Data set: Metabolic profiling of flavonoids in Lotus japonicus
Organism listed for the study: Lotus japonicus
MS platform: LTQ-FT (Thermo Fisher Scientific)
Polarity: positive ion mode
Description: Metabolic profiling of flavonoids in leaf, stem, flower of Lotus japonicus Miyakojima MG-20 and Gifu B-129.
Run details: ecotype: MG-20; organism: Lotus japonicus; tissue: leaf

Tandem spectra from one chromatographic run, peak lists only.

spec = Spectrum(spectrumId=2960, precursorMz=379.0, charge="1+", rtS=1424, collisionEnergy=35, m_z=[310.0, 311.0, 312.0], RelativeIntensity=[100, 13, 27])

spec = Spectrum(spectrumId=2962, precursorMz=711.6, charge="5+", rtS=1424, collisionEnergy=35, m_z=[638.0, 651.1, 659.7, 663.2, 685.3, 824.1, 828.7, 943.3, 956.5, 1029.0], RelativeIntensity=[16, 40, 28, 100, 63, 21, 95, 78, 26, 20])

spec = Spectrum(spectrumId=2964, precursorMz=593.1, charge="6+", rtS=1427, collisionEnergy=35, m_z=[245.0, 484.2, 566.3, 566.9, 568.2, 656.1, 659.6, 663.3, 707.8, 708.7], RelativeIntensity=[4, 2, 12, 9, 2, 3, 15, 100, 56, 10])

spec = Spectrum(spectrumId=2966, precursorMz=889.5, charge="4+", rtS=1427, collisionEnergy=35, m_z=[824.4, 828.8, 856.5, 867.8, 991.3, 1029.3, 1030.0, 1073.4, 1137.3, 1138.3], RelativeIntensity=[20, 100, 74, 33, 24, 48, 24, 27, 32, 22])

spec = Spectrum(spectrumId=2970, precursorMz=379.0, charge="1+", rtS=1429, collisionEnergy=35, m_z=[309.9, 310.9, 312.0], RelativeIntensity=[100, 13, 30])

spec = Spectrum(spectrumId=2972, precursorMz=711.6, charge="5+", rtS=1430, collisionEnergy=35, m_z=[651.1, 659.5, 663.2, 685.2, 699.5, 828.2, 828.9, 943.3, 944.1, 1029.2], RelativeIntensity=[34, 20, 100, 40, 20, 43, 64, 57, 19, 18])

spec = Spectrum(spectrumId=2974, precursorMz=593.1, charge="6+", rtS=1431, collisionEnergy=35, m_z=[245.2, 484.3, 566.5, 651.3, 656.0, 659.6, 663.1, 664.4, 707.5, 708.2], RelativeIntensity=[4, 4, 17, 3, 4, 15, 100, 4, 31, 40])

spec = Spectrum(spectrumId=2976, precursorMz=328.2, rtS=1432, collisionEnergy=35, m_z=[250.9, 253.0, 281.0, 283.1, 284.2], RelativeIntensity=[2, 1, 1, 100, 11])

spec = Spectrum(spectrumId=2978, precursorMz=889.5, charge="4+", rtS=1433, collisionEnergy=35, m_z=[824.2, 828.3, 828.9, 856.3, 991.2, 1029.1, 1029.9, 1073.7, 1137.4, 1138.2], RelativeIntensity=[22, 54, 100, 90, 29, 48, 59, 26, 43, 23])

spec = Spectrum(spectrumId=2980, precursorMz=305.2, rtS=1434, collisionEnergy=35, m_z=[145.0, 215.0, 216.1, 259.3, 261.2, 268.6, 283.0, 287.2, 288.9, 305.3], RelativeIntensity=[11, 33, 13, 21, 26, 13, 11, 12, 100, 19])

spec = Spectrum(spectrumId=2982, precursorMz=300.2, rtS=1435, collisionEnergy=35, m_z=[283.2, 284.2], RelativeIntensity=[100, 6])

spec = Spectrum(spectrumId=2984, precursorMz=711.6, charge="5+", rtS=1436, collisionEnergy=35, m_z=[651.4, 663.1, 663.9, 685.3, 824.3, 828.7, 867.8, 943.2, 944.2, 956.4], RelativeIntensity=[30, 73, 15, 36, 24, 100, 15, 59, 23, 32])

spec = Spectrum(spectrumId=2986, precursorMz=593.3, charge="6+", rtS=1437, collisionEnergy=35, m_z=[566.5, 568.8, 579.3, 584.4, 651.4, 659.4, 660.1, 663.2, 707.8, 709.2], RelativeIntensity=[9, 4, 5, 5, 6, 14, 4, 100, 78, 7])

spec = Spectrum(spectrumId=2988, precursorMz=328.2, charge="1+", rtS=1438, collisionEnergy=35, m_z=[283.2, 284.2], RelativeIntensity=[100, 14])

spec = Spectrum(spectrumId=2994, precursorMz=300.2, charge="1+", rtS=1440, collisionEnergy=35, m_z=[283.1, 284.2], RelativeIntensity=[100, 7])

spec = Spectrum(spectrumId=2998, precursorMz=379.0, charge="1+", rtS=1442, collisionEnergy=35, m_z=[285.9, 310.0, 311.1, 312.0], RelativeIntensity=[1, 100, 16, 28])

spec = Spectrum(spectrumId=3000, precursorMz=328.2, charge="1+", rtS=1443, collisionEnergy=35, m_z=[283.2, 284.2], RelativeIntensity=[100, 13])

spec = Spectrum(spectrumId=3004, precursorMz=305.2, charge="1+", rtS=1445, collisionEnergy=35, m_z=[144.7, 215.3, 261.3, 264.0, 280.9, 286.3, 287.2, 288.3, 289.0, 305.2], RelativeIntensity=[10, 14, 31, 15, 11, 29, 22, 12, 64, 100])

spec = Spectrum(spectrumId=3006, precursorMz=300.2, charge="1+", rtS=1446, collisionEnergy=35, m_z=[283.1, 284.2], RelativeIntensity=[100, 6])

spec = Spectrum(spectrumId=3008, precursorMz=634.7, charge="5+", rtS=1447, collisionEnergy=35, m_z=[442.1, 586.5, 604.8, 608.4, 659.4, 728.4, 732.6, 771.3, 924.2, 988.3], RelativeIntensity=[15, 15, 26, 68, 12, 17, 100, 11, 27, 15])

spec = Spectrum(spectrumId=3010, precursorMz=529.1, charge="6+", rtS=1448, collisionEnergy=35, m_z=[432.5, 450.2, 507.2, 514.8, 544.6, 586.3, 592.1, 595.1, 673.6, 771.6], RelativeIntensity=[47, 33, 41, 52, 65, 51, 51, 37, 100, 55])

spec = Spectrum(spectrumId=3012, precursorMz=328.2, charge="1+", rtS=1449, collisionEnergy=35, m_z=[283.2, 284.3], RelativeIntensity=[100, 13])

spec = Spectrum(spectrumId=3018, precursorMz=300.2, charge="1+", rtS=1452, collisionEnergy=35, m_z=[283.2, 284.2], RelativeIntensity=[100, 6])

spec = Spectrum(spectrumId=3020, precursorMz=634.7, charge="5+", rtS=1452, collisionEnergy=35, m_z=[605.1, 608.6, 612.3, 659.4, 728.2, 732.5, 771.7, 807.2, 924.1, 924.8], RelativeIntensity=[17, 86, 17, 18, 40, 100, 22, 17, 21, 23])

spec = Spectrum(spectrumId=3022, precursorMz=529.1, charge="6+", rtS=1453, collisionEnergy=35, m_z=[507.3, 514.8, 543.9, 544.7, 586.2, 592.1, 615.5, 673.6, 674.6, 771.5], RelativeIntensity=[66, 49, 43, 38, 82, 37, 68, 100, 36, 57])

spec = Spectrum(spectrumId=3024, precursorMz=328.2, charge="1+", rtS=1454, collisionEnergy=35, m_z=[283.1, 284.1], RelativeIntensity=[100, 14])

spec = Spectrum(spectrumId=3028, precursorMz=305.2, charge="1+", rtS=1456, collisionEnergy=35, m_z=[143.2, 258.0, 260.2, 262.2, 263.8, 269.4, 286.2, 287.1, 289.0, 305.2], RelativeIntensity=[13, 8, 10, 8, 12, 24, 14, 18, 88, 100])

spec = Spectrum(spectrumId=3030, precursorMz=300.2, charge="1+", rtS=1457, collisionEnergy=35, m_z=[283.2, 284.1], RelativeIntensity=[100, 6])

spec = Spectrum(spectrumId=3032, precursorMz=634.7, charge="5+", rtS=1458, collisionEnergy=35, m_z=[442.2, 605.0, 608.4, 659.6, 728.2, 732.6, 762.9, 771.6, 924.1, 925.3], RelativeIntensity=[13, 16, 74, 14, 14, 100, 11, 17, 32, 14])

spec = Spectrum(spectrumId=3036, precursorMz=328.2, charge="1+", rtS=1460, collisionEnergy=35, m_z=[283.2, 284.2], RelativeIntensity=[100, 13])

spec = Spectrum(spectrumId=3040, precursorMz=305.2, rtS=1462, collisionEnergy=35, m_z=[143.1, 145.0, 216.6, 219.3, 259.2, 259.9, 287.1, 288.5, 289.2, 305.2], RelativeIntensity=[26, 49, 15, 13, 74, 29, 22, 56, 52, 100])

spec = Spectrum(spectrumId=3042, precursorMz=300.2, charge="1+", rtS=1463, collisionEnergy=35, m_z=[283.2, 284.2], RelativeIntensity=[100, 7])

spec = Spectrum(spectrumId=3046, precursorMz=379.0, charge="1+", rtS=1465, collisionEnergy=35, m_z=[310.0, 311.0, 312.0], RelativeIntensity=[100, 14, 30])

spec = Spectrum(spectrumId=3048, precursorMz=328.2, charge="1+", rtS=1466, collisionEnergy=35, m_z=[283.1, 284.2], RelativeIntensity=[100, 12])

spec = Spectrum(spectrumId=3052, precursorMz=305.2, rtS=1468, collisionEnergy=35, m_z=[144.9, 160.0, 259.4, 261.2, 263.0, 264.1, 281.8, 286.7, 289.0, 305.2], RelativeIntensity=[18, 16, 16, 16, 18, 22, 13, 33, 100, 85])

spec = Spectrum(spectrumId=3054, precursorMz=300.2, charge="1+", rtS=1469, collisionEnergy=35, m_z=[283.1, 284.1], RelativeIntensity=[100, 6])

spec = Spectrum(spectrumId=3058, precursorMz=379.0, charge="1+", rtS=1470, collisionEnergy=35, m_z=[310.0, 311.0, 312.0], RelativeIntensity=[100, 11, 31])

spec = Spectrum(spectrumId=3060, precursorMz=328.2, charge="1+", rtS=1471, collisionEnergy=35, m_z=[283.1, 284.1], RelativeIntensity=[100, 12])

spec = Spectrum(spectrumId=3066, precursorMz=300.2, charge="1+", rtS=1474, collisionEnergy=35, m_z=[283.2, 284.3], RelativeIntensity=[100, 5])

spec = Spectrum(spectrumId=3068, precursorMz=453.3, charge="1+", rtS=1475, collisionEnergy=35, m_z=[144.2, 146.1, 188.2, 189.2, 205.1, 206.2, 249.1], RelativeIntensity=[1, 7, 41, 2, 100, 3, 4])

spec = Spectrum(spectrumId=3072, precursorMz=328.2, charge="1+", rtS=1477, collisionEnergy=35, m_z=[283.2, 284.1], RelativeIntensity=[100, 14])

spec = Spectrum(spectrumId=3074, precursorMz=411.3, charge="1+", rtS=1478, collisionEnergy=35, m_z=[146.1, 188.1, 189.1, 205.1, 206.1, 207.1], RelativeIntensity=[2, 28, 6, 100, 30, 2])

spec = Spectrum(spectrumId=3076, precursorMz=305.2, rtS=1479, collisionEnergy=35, m_z=[205.2, 258.0, 259.0, 260.1, 276.9, 287.1, 288.0, 289.0, 296.9, 305.2], RelativeIntensity=[10, 25, 100, 21, 8, 12, 58, 36, 8, 21])

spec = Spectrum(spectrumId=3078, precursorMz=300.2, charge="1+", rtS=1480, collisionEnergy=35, m_z=[283.2, 284.3], RelativeIntensity=[100, 4])

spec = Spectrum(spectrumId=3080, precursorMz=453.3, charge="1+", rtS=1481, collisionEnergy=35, m_z=[144.3, 146.1, 188.2, 189.2, 205.0, 206.1, 249.1], RelativeIntensity=[1, 7, 41, 1, 100, 3, 4])

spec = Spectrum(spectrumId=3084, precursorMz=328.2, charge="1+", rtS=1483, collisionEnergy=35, m_z=[251.0, 283.2, 284.2], RelativeIntensity=[1, 100, 13])

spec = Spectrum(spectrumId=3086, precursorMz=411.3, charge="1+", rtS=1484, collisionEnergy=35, m_z=[146.1, 188.1, 189.1, 205.1, 206.1, 207.1], RelativeIntensity=[2, 29, 6, 100, 30, 2])

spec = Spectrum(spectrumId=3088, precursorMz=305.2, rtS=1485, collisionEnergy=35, m_z=[205.2, 258.1, 259.1, 260.0, 277.0, 287.1, 287.9, 289.0, 296.9, 305.2], RelativeIntensity=[10, 22, 100, 17, 14, 30, 48, 74, 13, 27])

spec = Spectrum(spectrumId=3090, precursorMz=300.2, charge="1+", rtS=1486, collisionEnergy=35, m_z=[283.2, 284.1], RelativeIntensity=[100, 7])

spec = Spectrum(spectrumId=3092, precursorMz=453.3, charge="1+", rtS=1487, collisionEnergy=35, m_z=[144.0, 146.1, 188.1, 189.1, 205.1, 206.1, 249.0], RelativeIntensity=[2, 7, 43, 2, 100, 4, 4])

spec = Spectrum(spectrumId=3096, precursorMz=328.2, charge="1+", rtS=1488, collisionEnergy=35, m_z=[250.9, 283.1, 284.1], RelativeIntensity=[2, 100, 14])

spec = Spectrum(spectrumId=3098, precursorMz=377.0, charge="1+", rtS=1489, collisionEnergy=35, m_z=[308.0, 309.0, 309.9], RelativeIntensity=[100, 16, 96])

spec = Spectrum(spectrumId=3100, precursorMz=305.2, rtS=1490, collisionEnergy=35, m_z=[144.0, 145.0, 258.9, 260.1, 261.2, 284.3, 287.0, 288.2, 289.0, 305.1], RelativeIntensity=[17, 22, 66, 19, 24, 21, 29, 55, 100, 31])

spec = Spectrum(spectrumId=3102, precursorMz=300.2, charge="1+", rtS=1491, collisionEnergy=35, m_z=[283.2, 284.3], RelativeIntensity=[100, 6])

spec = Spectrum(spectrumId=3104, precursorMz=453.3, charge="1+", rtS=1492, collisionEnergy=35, m_z=[144.0, 146.1, 188.1, 189.0, 205.1, 206.1, 249.0], RelativeIntensity=[1, 7, 42, 1, 100, 2, 5])

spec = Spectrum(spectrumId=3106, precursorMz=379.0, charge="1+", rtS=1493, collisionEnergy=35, m_z=[309.9, 311.0, 312.0], RelativeIntensity=[100, 14, 31])

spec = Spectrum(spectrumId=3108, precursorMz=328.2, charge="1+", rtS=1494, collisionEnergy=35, m_z=[251.0, 283.2, 284.2], RelativeIntensity=[1, 100, 14])

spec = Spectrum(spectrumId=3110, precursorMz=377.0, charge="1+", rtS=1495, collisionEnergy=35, m_z=[308.0, 309.0, 309.9], RelativeIntensity=[100, 15, 91])

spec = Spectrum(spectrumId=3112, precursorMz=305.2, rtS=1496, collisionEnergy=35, m_z=[145.1, 217.0, 259.0, 260.2, 261.3, 284.3, 287.1, 288.4, 289.2, 305.2], RelativeIntensity=[18, 22, 19, 35, 14, 22, 24, 36, 100, 40])

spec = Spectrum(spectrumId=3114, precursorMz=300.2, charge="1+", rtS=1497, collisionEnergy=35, m_z=[283.2, 284.2], RelativeIntensity=[100, 5])
